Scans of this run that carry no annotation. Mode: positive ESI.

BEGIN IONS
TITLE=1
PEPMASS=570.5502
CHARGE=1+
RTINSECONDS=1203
514.626 3
496.601 9
328.335 12
272.303 100
271.230 5
225.188 38
207.219 4
153.151 3
149.089 7
137.174 3
135.108 8
123.012 6
121.149 4
END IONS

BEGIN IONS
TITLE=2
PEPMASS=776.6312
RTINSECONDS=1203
758.499 27
733.563 3
717.604 5
635.444 8
591.526 7
392.276 57
391.288 100
390.276 70
387.288 21
386.285 40
385.246 18
293.254 5
END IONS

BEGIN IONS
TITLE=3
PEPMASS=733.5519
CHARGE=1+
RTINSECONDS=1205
733.553 5
690.510 18
610.543 3
592.533 76
570.551 88
448.284 8
419.220 3
401.209 4
272.298 4
225.223 4
185.078 3
184.075 21
164.009 100
145.999 5
120.967 54
END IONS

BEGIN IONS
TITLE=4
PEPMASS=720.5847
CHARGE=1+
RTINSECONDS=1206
186.079 11
185.078 25
184.075 100
END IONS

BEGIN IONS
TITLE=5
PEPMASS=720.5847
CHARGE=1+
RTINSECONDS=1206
186.049 13
185.041 31
184.027 100
END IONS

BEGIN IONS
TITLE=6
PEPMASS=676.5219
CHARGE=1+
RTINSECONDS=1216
535.511 7
366.270 7
365.266 13
364.261 7
340.295 2
313.266 65
312.263 100
311.260 65
268.293 4
267.289 8
266.286 8
238.226 4
219.213 2
137.133 2
136.121 3
135.118 4
124.938 3
123.117 2
122.106 3
121.102 5
111.117 3
97.102 4
95.086 4
END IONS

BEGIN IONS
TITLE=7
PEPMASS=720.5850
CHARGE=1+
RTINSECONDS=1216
186.079 11
185.078 26
184.074 100
END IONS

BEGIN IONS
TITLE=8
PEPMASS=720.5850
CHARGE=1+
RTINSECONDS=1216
186.031 11
185.042 29
184.036 100
END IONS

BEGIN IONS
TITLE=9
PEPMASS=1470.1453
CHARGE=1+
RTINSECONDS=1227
1411.128 5
919.631 3
918.584 5
917.663 2
750.585 10
749.590 15
748.589 9
736.576 51
735.583 100
734.543 68
END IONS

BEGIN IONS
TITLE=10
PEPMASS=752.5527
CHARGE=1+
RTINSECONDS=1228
734.514 54
709.570 5
693.441 5
611.505 6
392.290 30
391.279 53
390.246 28
389.292 42
388.293 60
387.271 34
366.263 52
365.243 100
364.269 85
363.257 11
362.273 17
361.261 7
267.263 6
266.317 3
END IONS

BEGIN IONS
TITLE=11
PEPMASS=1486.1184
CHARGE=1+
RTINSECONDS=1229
1184.212 3
1118.572 100
1117.553 12
1114.877 22
1113.968 8
1028.996 7
989.666 8
927.619 7
924.452 16
859.650 2
782.733 17
770.072 9
768.870 8
758.649 25
756.616 10
752.623 19
751.683 23
744.575 57
742.866 7
735.617 2
732.649 17
726.719 30
723.560 39
718.077 10
693.224 2
667.507 10
532.428 9
END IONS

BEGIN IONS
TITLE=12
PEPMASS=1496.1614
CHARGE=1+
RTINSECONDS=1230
1437.053 11
945.660 4
944.716 6
943.763 3
919.688 4
918.586 7
917.626 3
776.621 8
775.608 15
774.589 9
762.581 63
761.592 100
760.590 57
750.598 8
749.627 14
748.661 7
736.674 50
735.559 93
734.572 60
END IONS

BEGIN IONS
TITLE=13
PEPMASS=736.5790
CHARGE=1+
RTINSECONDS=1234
186.079 11
185.078 26
184.075 100
END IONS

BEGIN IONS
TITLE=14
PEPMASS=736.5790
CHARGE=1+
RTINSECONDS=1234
186.039 11
185.051 33
184.042 100
END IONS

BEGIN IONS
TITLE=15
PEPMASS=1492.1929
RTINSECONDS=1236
1433.164 2
944.690 100
943.695 80
942.733 11
775.630 7
774.592 9
762.279 2
761.618 68
760.658 86
759.774 5
746.628 3
745.702 3
732.648 51
731.663 58
730.670 4
END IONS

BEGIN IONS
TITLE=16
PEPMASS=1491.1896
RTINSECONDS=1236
943.611 100
942.690 11
774.604 10
761.594 3
760.520 91
745.597 3
731.573 53
730.711 9
END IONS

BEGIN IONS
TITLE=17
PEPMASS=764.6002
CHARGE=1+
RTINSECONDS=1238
187.082 10
186.079 47
185.078 43
184.074 100
125.000 2
END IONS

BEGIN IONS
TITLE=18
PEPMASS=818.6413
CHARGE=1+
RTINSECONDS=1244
677.557 12
635.558 5
633.583 15
604.539 3
497.508 2
432.826 3
324.033 2
307.228 2
184.074 100
161.855 2
141.936 2
101.022 2
END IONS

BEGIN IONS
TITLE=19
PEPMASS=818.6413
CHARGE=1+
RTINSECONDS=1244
760.620 100
759.726 10
758.492 6
677.601 51
634.512 2
633.619 86
184.063 5
END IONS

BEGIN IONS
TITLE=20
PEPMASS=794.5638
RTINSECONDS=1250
653.632 100
652.669 19
651.661 7
184.065 20
END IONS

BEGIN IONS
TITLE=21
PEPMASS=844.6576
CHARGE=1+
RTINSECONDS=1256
833.981 2
785.547 2
704.220 2
659.602 100
450.237 2
395.356 7
376.893 2
352.290 6
339.293 4
321.318 11
303.307 3
265.254 4
257.174 2
243.886 2
219.215 2
184.074 13
135.118 4
121.102 5
109.102 4
97.102 4
95.086 9
END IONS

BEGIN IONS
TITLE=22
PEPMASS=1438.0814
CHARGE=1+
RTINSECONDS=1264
931.220 3
720.591 17
719.780 39
718.721 11
707.515 10
579.619 9
578.814 100
577.758 30
END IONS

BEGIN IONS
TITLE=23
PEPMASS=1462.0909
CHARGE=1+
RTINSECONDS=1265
1419.916 18
1403.122 3
745.568 100
744.626 39
731.865 26
719.679 44
718.981 59
717.854 42
604.630 60
603.755 15
578.584 13
577.703 46
END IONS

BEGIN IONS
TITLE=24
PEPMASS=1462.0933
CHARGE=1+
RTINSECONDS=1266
762.692 3
744.532 59
743.529 18
741.555 8
718.626 34
717.844 26
603.724 51
578.235 13
577.622 100
END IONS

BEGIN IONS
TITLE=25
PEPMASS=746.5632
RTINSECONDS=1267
605.544 50
604.541 6
603.541 6
592.530 3
570.550 5
266.257 3
186.079 4
185.078 11
184.074 100
176.993 14
END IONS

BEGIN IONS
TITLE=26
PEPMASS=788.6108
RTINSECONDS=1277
186.079 7
185.078 21
184.099 2
184.075 100
END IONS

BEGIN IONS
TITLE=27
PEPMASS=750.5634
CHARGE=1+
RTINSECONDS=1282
186.079 11
185.078 27
184.075 100
END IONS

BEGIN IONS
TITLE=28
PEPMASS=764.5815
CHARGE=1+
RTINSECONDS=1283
746.586 12
623.539 3
404.311 9
387.288 48
378.294 100
361.303 3
280.346 3
184.091 2
END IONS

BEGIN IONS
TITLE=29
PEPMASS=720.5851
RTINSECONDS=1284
480.437 4
479.418 5
186.101 11
185.096 29
184.099 100
END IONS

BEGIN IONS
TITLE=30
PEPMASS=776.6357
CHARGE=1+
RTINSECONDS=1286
758.605 5
733.594 12
732.583 4
652.550 6
635.470 2
392.263 27
390.394 3
385.277 10
186.018 10
185.077 28
184.039 100
END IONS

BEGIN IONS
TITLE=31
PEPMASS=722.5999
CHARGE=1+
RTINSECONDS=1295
186.079 11
185.078 25
184.074 100
END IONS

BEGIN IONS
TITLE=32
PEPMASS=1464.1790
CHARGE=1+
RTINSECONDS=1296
1405.227 4
1404.593 2
927.661 8
903.677 5
758.607 13
745.392 2
744.562 65
734.585 11
720.573 100
END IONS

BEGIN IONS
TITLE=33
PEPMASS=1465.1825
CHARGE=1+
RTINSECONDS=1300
1407.267 6
929.728 7
928.833 2
903.639 8
760.621 15
759.870 4
746.613 96
745.720 16
744.604 7
734.570 13
722.633 7
721.584 14
720.555 100
END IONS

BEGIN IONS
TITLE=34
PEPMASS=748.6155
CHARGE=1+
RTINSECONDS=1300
705.597 40
704.931 3
607.578 5
483.290 2
386.362 2
186.051 10
185.098 27
184.099 100
END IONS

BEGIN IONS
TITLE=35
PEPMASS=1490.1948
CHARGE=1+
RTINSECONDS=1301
1432.193 18
1431.462 6
1118.169 2
954.686 10
953.520 10
930.804 3
929.819 5
928.717 7
927.698 10
904.644 3
903.514 5
785.619 16
784.583 12
771.612 72
770.635 63
770.015 14
761.715 7
760.647 9
759.513 5
758.598 13
748.234 3
747.601 71
746.624 87
745.605 54
744.486 46
735.674 10
734.791 12
721.609 84
720.594 100
504.343 2
END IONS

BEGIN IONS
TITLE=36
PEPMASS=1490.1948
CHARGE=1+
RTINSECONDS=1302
1431.203 8
953.798 9
929.782 3
927.790 4
903.632 4
784.651 13
770.659 67
769.819 9
768.655 4
760.583 9
758.772 7
758.125 2
746.675 76
745.976 11
744.655 50
743.883 9
742.663 4
734.630 9
720.590 100
710.670 2
683.513 2
504.439 3
END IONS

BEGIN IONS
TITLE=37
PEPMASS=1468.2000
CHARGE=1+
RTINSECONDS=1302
1409.297 9
1408.552 3
931.680 6
930.662 10
929.634 4
905.776 4
904.647 10
903.540 4
762.758 7
761.701 17
760.673 8
748.629 48
747.643 100
746.635 53
736.656 10
735.646 16
734.648 6
722.601 40
721.644 88
720.658 55
719.944 4
END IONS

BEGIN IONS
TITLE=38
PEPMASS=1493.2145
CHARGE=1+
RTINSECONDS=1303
1434.276 4
1433.656 3
930.645 9
929.599 8
772.698 2
761.611 14
760.619 13
747.631 77
746.626 100
END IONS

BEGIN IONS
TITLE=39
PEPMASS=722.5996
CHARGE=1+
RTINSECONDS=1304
186.079 12
185.078 27
184.074 100
END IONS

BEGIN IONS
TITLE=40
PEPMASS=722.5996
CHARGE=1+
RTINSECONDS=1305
186.056 14
185.057 32
184.053 100
END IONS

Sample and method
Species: Homo sapiens
Mass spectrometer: LTQ Orbitrap Velos
Strain: HEK293T
Time: 48 h
Treatment: viral protein N plasmid
Material: cells
Project: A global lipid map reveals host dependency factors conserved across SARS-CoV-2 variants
